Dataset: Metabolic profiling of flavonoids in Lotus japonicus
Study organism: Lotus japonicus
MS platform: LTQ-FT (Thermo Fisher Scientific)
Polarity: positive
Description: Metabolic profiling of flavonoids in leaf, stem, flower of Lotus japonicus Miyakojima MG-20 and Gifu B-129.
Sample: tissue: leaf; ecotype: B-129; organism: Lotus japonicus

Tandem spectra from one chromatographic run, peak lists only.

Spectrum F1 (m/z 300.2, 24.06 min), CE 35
283.2 <1.000> 284.2 <0.086>

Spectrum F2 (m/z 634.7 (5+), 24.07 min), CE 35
436.0 <0.088> 442.1 <0.130> 538.1 <0.099> 543.8 <0.096> 586.1 <0.153> 586.7 <0.098> 605.1 <0.303> 608.6 <0.859> 612.2 <0.120> 619.0 <0.090> 624.6 <0.189> 659.3 <0.210> 725.6 <0.140> 728.2 <0.360> 732.4 <1.000> 733.1 <0.358> 771.7 <0.260> 772.6 <0.087> 807.2 <0.095> 889.2 <0.086> 924.2 <0.469> 925.1 <0.120>

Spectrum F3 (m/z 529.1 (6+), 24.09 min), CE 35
377.0 <0.277> 432.5 <0.717> 450.2 <0.539> 498.7 <0.505> 499.5 <0.333> 504.3 <0.357> 507.3 <0.641> 510.4 <0.409> 514.8 <0.700> 516.6 <0.382> 544.2 <0.979> 545.0 <0.456> 582.7 <0.295> 586.4 <0.708> 592.2 <0.790> 595.0 <0.521> 611.8 <0.284> 615.5 <0.359> 617.5 <0.257> 673.3 <1.000> 674.1 <0.862> 771.6 <0.667>

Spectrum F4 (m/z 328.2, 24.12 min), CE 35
283.2 <1.000> 284.2 <0.099>

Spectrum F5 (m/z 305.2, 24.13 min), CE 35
165.3 <0.024> 191.1 <0.076> 195.1 <0.022> 203.9 <0.015> 207.4 <0.022> 217.5 <0.014> 257.7 <0.078> 261.2 <0.214> 264.2 <0.015> 265.0 <0.028> 269.0 <0.018> 277.0 <0.012> 280.5 <0.023> 283.8 <0.038> 286.3 <0.022> 288.9 <0.589> 305.3 <1.000>

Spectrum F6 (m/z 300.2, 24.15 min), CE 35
283.2 <1.000> 284.2 <0.071>

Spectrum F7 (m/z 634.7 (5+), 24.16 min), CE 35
436.4 <0.098> 442.2 <0.112> 476.6 <0.074> 543.9 <0.148> 582.8 <0.088> 586.2 <0.206> 604.8 <0.185> 605.6 <0.070> 608.6 <0.857> 612.0 <0.103> 624.4 <0.071> 659.3 <0.092> 725.9 <0.181> 728.2 <0.306> 732.7 <1.000> 763.1 <0.066> 771.4 <0.117> 772.1 <0.179> 807.2 <0.096> 888.6 <0.134> 924.0 <0.217> 924.8 <0.234>

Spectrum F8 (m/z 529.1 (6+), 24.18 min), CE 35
432.4 <0.464> 450.2 <0.221> 457.1 <0.285> 499.1 <0.452> 504.3 <0.174> 507.3 <0.434> 510.2 <0.352> 514.7 <0.259> 515.4 <0.237> 516.5 <0.359> 518.8 <0.170> 543.8 <0.216> 544.5 <0.493> 582.7 <0.238> 586.3 <0.815> 592.2 <0.506> 595.0 <0.428> 612.0 <0.269> 615.2 <0.397> 673.6 <1.000> 674.6 <0.282> 771.6 <0.334>

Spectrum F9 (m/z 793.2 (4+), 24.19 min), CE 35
598.3 <0.218> 659.2 <0.186> 662.5 <0.224> 720.3 <0.292> 725.9 <0.231> 732.3 <0.374> 733.0 <0.267> 756.0 <0.173> 760.2 <0.436> 760.9 <0.358> 764.7 <1.000> 765.4 <0.753> 888.6 <0.438> 889.7 <0.172> 916.2 <0.260> 923.9 <0.451> 924.6 <0.588> 925.2 <0.200> 970.7 <0.181> 988.0 <0.242> 988.7 <0.386> 996.5 <0.274>

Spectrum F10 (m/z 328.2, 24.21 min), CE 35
283.2 <1.000> 284.2 <0.123>

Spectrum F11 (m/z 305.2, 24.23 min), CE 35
129.1 <0.058> 145.0 <0.106> 216.8 <0.024> 223.5 <0.139> 242.0 <0.021> 246.4 <0.024> 247.2 <0.080> 249.3 <0.019> 259.2 <0.029> 261.2 <0.274> 264.9 <0.036> 276.2 <0.101> 283.0 <0.114> 284.9 <0.104> 286.2 <0.052> 287.2 <0.061> 289.0 <0.543> 292.4 <0.042> 294.5 <0.167> 295.2 <0.117> 297.5 <0.074> 305.2 <1.000>

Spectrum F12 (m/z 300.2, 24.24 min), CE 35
283.2 <1.000> 284.1 <0.048>

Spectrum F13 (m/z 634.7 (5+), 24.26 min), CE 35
544.1 <0.170> 586.3 <0.363> 598.5 <0.149> 605.0 <0.329> 608.5 <1.000> 611.9 <0.145> 624.6 <0.114> 653.7 <0.104> 659.2 <0.114> 725.7 <0.218> 728.1 <0.423> 732.4 <0.800> 733.0 <0.596> 763.1 <0.090> 771.6 <0.350> 772.7 <0.149> 801.0 <0.106> 807.2 <0.174> 888.7 <0.301> 889.7 <0.127> 924.2 <0.457> 925.2 <0.178>

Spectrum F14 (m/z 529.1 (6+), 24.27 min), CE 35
401.3 <0.264> 432.4 <0.376> 457.2 <0.449> 498.6 <0.456> 499.7 <0.291> 507.5 <0.214> 510.6 <0.265> 515.0 <0.215> 516.0 <0.217> 519.2 <0.190> 538.1 <0.237> 544.5 <0.783> 572.3 <0.179> 576.1 <0.204> 582.7 <0.271> 586.4 <0.802> 591.9 <0.404> 592.9 <0.180> 595.2 <0.492> 615.4 <0.341> 673.5 <1.000> 771.6 <0.517>

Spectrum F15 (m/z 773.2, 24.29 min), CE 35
287.1 <0.488> 449.0 <1.000> 610.9 <0.495> 640.2 <0.028> 684.2 <0.021> 728.5 <0.039>

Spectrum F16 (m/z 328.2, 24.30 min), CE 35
283.1 <1.000> 284.1 <0.133>

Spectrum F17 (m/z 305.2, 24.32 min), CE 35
136.8 <0.028> 143.0 <0.064> 145.0 <0.099> 172.0 <0.026> 179.1 <0.043> 190.3 <0.024> 203.7 <0.057> 208.1 <0.027> 212.5 <0.097> 218.5 <0.025> 228.2 <0.030> 261.3 <0.543> 262.9 <0.028> 269.1 <0.039> 276.0 <0.096> 276.7 <0.043> 286.3 <0.192> 287.1 <0.109> 288.3 <0.367> 289.1 <1.000> 297.3 <0.065> 305.2 <0.596>

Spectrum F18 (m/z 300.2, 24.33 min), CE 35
283.2 <1.000> 284.2 <0.075>

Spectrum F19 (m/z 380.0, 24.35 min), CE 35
309.9 <0.177> 311.0 <0.438> 312.0 <1.000> 313.0 <0.136>

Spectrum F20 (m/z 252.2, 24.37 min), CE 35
173.1 <0.023> 175.0 <0.054> 195.1 <0.031> 207.1 <1.000> 208.1 <0.091> 211.1 <0.043> 233.0 <0.024> 234.8 <0.023> 241.6 <0.029>

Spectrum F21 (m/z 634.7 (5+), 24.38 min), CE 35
442.0 <0.073> 544.0 <0.079> 583.0 <0.087> 586.3 <0.248> 601.5 <0.115> 604.9 <0.362> 608.6 <1.000> 624.5 <0.152> 659.1 <0.085> 725.6 <0.125> 728.1 <0.146> 728.9 <0.206> 732.5 <0.815> 733.3 <0.131> 763.4 <0.088> 771.7 <0.275> 801.1 <0.111> 806.7 <0.124> 888.5 <0.108> 889.3 <0.091> 923.9 <0.239> 924.6 <0.279>

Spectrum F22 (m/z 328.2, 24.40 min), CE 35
283.2 <1.000> 284.1 <0.115>

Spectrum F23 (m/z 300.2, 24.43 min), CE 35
283.2 <1.000> 284.2 <0.063>

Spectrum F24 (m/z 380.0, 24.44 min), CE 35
309.9 <0.201> 310.9 <0.400> 311.9 <1.000> 313.0 <0.127>

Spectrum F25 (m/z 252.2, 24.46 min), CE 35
173.1 <0.034> 175.1 <0.048> 195.1 <0.042> 207.1 <1.000> 208.1 <0.117> 211.1 <0.048> 235.2 <0.025>

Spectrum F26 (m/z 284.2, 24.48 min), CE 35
89.1 <0.075> 133.0 <0.115> 177.1 <0.079> 195.3 <0.022> 239.1 <1.000> 240.1 <0.081>

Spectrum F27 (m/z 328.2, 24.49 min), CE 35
283.1 <1.000> 284.1 <0.148>

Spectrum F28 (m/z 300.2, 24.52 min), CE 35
283.2 <1.000> 284.2 <0.058>

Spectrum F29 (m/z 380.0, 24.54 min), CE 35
309.9 <0.256> 310.9 <0.423> 311.9 <1.000> 312.9 <0.123>

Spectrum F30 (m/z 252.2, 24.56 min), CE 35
175.0 <0.053> 195.1 <0.034> 207.1 <1.000> 208.2 <0.107> 211.0 <0.052> 235.1 <0.023>

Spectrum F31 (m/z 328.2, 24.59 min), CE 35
283.2 <1.000> 284.2 <0.117>

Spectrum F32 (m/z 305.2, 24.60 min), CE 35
144.0 <1.000> 144.9 <0.041> 216.8 <0.027> 259.3 <0.026> 275.2 <0.023> 286.3 <0.034> 287.0 <0.023> 288.2 <0.044> 289.0 <0.135> 305.3 <0.061>

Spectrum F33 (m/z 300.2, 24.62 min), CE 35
283.2 <1.000> 284.2 <0.071>

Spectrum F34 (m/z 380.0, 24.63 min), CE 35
310.0 <0.301> 311.0 <0.457> 312.0 <1.000> 313.1 <0.132>

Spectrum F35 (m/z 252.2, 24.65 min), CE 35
175.1 <0.048> 195.1 <0.023> 207.1 <1.000> 208.1 <0.084> 211.1 <0.037> 231.2 <0.022>

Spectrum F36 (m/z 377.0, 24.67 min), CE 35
308.0 <1.000> 309.0 <0.148> 309.9 <0.856>

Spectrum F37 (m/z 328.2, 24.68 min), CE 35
283.2 <1.000> 284.2 <0.124>

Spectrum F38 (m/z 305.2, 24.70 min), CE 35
144.0 <1.000> 288.1 <0.030> 289.1 <0.029>

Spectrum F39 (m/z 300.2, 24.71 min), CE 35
283.1 <1.000> 284.2 <0.050>

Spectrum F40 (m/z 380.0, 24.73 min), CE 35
310.0 <0.153> 311.0 <0.428> 312.0 <1.000> 313.0 <0.119>

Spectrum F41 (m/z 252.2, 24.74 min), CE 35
173.0 <0.023> 175.1 <0.045> 195.4 <0.027> 207.0 <1.000> 208.0 <0.119> 211.0 <0.034> 234.2 <0.028>

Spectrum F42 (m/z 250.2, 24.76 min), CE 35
101.1 <0.046> 115.0 <0.301> 116.1 <0.020> 117.1 <0.123> 173.0 <1.000> 174.1 <0.100> 175.1 <0.062> 230.9 <0.049>

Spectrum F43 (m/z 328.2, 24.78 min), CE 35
283.2 <1.000> 284.2 <0.122>

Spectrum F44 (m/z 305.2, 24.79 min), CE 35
144.0 <1.000> 289.0 <0.062> 305.2 <0.021>

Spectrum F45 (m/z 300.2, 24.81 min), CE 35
283.1 <1.000> 284.2 <0.059>

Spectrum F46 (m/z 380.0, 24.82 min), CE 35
310.0 <0.195> 311.0 <0.446> 311.9 <1.000> 313.0 <0.135>

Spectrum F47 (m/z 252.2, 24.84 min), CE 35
175.1 <0.034> 207.1 <1.000> 208.1 <0.095> 211.2 <0.045> 235.2 <0.022>

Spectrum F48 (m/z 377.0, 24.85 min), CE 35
308.0 <1.000> 309.2 <0.259> 310.0 <0.834>

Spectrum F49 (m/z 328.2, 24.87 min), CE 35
283.1 <1.000> 284.1 <0.127>

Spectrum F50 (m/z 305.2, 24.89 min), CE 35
144.0 <1.000> 145.0 <0.072> 216.1 <0.026> 217.0 <0.032> 223.8 <0.023> 259.0 <0.056> 260.1 <0.031> 261.1 <0.030> 262.7 <0.076> 263.9 <0.034> 284.2 <0.028> 286.2 <0.031> 287.3 <0.049> 288.4 <0.086> 289.2 <0.321> 305.2 <0.091>

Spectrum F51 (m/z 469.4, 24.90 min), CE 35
235.2 <0.101> 293.1 <1.000> 294.1 <0.093> 297.2 <0.040> 386.9 <0.038> 408.2 <0.049> 418.3 <0.037> 422.2 <0.071> 423.2 <0.052> 425.2 <0.071> 426.6 <0.040> 427.3 <0.071> 428.1 <0.068> 429.0 <0.080> 436.6 <0.080> 437.4 <0.047> 445.1 <0.039> 450.0 <0.176> 451.1 <0.100> 452.0 <0.133> 453.1 <0.099> 455.6 <0.069>

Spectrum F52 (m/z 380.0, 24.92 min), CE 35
310.0 <0.152> 311.0 <0.414> 312.0 <1.000> 313.0 <0.118>

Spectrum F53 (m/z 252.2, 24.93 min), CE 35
174.0 <0.031> 175.1 <0.037> 207.1 <1.000> 208.0 <0.087> 211.1 <0.051>

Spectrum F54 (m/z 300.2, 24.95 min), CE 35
283.1 <1.000> 284.2 <0.066>

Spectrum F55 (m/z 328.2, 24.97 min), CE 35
251.0 <0.021> 283.2 <1.000> 284.1 <0.150>

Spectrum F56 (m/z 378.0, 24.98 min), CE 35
308.0 <0.043> 309.1 <0.186> 310.0 <1.000> 311.0 <0.112>

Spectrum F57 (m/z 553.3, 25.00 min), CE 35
324.1 <0.617> 325.1 <0.141> 425.7 <0.249> 426.4 <0.199> 438.2 <0.226> 451.5 <0.191> 454.4 <0.569> 457.0 <0.207> 460.6 <0.191> 481.3 <0.192> 489.5 <0.166> 492.2 <0.157> 498.3 <1.000> 499.1 <0.199> 508.2 <0.444> 519.8 <0.182> 529.3 <0.137> 533.7 <0.477> 535.0 <0.179> 536.0 <0.182> 541.9 <0.558> 542.8 <0.172>

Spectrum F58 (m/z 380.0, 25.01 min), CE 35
309.9 <0.170> 310.9 <0.433> 311.9 <1.000> 312.9 <0.133>

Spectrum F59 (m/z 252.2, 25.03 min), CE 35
174.2 <0.021> 175.1 <0.039> 195.1 <0.023> 207.1 <1.000> 208.1 <0.106> 211.1 <0.034> 233.2 <0.021>

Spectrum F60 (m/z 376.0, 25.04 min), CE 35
308.0 <1.000> 309.0 <0.137>
